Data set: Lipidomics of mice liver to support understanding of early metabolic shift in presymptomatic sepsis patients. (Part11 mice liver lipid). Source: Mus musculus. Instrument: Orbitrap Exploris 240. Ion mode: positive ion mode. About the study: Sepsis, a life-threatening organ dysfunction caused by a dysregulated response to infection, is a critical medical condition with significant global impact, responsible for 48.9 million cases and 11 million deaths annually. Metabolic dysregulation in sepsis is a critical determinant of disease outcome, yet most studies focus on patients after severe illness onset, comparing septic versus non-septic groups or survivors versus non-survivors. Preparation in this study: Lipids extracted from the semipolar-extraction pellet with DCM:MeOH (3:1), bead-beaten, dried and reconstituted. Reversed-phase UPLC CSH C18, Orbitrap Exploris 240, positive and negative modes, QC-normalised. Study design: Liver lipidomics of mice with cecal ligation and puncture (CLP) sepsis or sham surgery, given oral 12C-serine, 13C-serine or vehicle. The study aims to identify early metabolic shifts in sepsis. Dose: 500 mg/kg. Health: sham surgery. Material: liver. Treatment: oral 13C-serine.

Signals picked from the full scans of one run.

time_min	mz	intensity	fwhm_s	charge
10.39	726.604	5.5e5	12	-
10.39	870.600	5.0e5	8	1
10.39	825.559	4.0e5	9	-
10.39	876.267	3.5e5	9	1
10.39	864.461	2.0e5	4	-
10.39	372.244	1.9e5	6	-
10.39	245.100	1.7e5	12	-
10.39	238.099	1.6e5	18	-
10.40	864.252	8.7e5	10	1
10.40	508.582	3.0e5	10	-
10.40	943.480	2.5e5	5	-
10.40	387.214	2.4e5	5	-
10.40	906.506	2.1e5	5	-
10.40	838.523	2.0e5	5	-
10.40	710.394	1.8e5	6	-
10.40	424.363	1.6e5	15	-
10.40	785.590	1.6e5	5	-
10.41	812.519	1.3e6	16	-
10.41	631.458	9.2e5	14	-
10.41	875.493	5.3e5	17	-
10.41	638.563	3.0e5	12	-
10.41	760.462	2.0e5	6	-
10.41	338.342	1.7e5	6	-
10.41	920.483	1.4e5	6	-
10.41	327.201	1.4e5	5	-
10.41	394.316	1.3e5	7	-
10.42	788.029	1.1e6	10	-
10.42	650.572	7.4e5	14	-
10.42	203.081	5.3e5	11	-
10.42	936.460	3.5e5	17	-
10.42	842.476	3.1e5	16	-
10.42	403.754	3.0e5	6	-
10.42	727.607	2.9e5	10	-
10.43	745.621	8.9e5	9	1
10.43	331.248	3.9e5	12	-
10.43	628.537	3.7e5	8	-
10.43	867.471	3.4e5	7	-
10.43	828.492	3.1e5	12	-
10.43	222.113	3.0e5	68	-
10.43	616.489	2.8e5	12	-
10.43	854.515	2.8e5	12	-
10.43	484.384	2.2e5	18	-
10.43	350.254	1.9e5	17	-
10.43	888.499	1.5e5	7	-
10.44	718.575	9.4e5	10	1
10.44	817.191	7.0e5	10	1
10.44	782.567	6.8e5	12	1
10.44	832.582	3.4e5	8	-
10.44	1193.280	3.2e5	9	1
10.44	824.473	2.4e5	12	-
10.44	258.098	2.1e5	18	-
10.45	1182.293	4.2e5	5	2
10.45	337.274	3.2e5	7	-
10.45	668.617	3.1e5	7	-
10.45	827.629	3.0e5	10	-
10.46	637.560	1.1e6	14	-
10.46	1042.336	9.8e5	12	-
10.46	627.534	9.6e5	9	-
10.46	632.460	3.1e5	12	-
10.46	1201.770	2.7e5	5	-
10.46	355.070	2.6e5	9	-
10.46	629.423	2.6e5	7	-
10.46	359.029	2.5e5	11	-
10.46	227.448	2.2e5	12	-
10.47	874.487	9.9e5	16	-
10.47	813.522	7.6e5	14	1
10.47	1171.299	6.9e5	8	2
10.47	711.521	6.8e5	12	-
10.47	788.533	6.7e5	10	2
10.47	942.477	3.9e5	16	-
10.47	766.538	3.7e5	10	-
10.47	299.062	2.9e5	10	-
10.47	864.458	2.0e5	5	-
10.48	683.491	6.9e5	9	-
10.48	591.499	4.5e5	9	-
10.48	1183.292	4.5e5	9	2
10.48	806.570	4.3e5	6	-
10.48	1431.001	3.9e5	7	-
10.48	836.530	3.2e5	12	-
10.48	880.505	2.7e5	14	-
10.48	829.497	2.5e5	12	-
10.48	227.452	2.3e5	5	-
10.50	203.086	8.5e5	10	-
10.50	748.586	5.8e5	8	1
10.50	573.489	5.1e5	8	1
10.50	837.618	4.1e5	7	-
10.50	776.606	3.7e5	9	-
10.50	965.256	3.6e5	5	-
10.50	1193.782	3.5e5	9	-
10.50	1203.972	3.2e5	14	1
10.50	790.487	2.9e5	9	-
10.50	523.451	1.8e5	9	-
10.50	285.010	1.6e5	9	-
10.51	852.507	1.4e6	13	1
10.51	1005.289	8.9e5	9	1
10.51	1043.335	5.3e5	11	1
10.51	848.508	5.3e5	11	-
10.51	1370.957	4.6e5	8	-
10.51	808.509	4.5e5	11	-
10.51	784.583	4.1e5	12	-
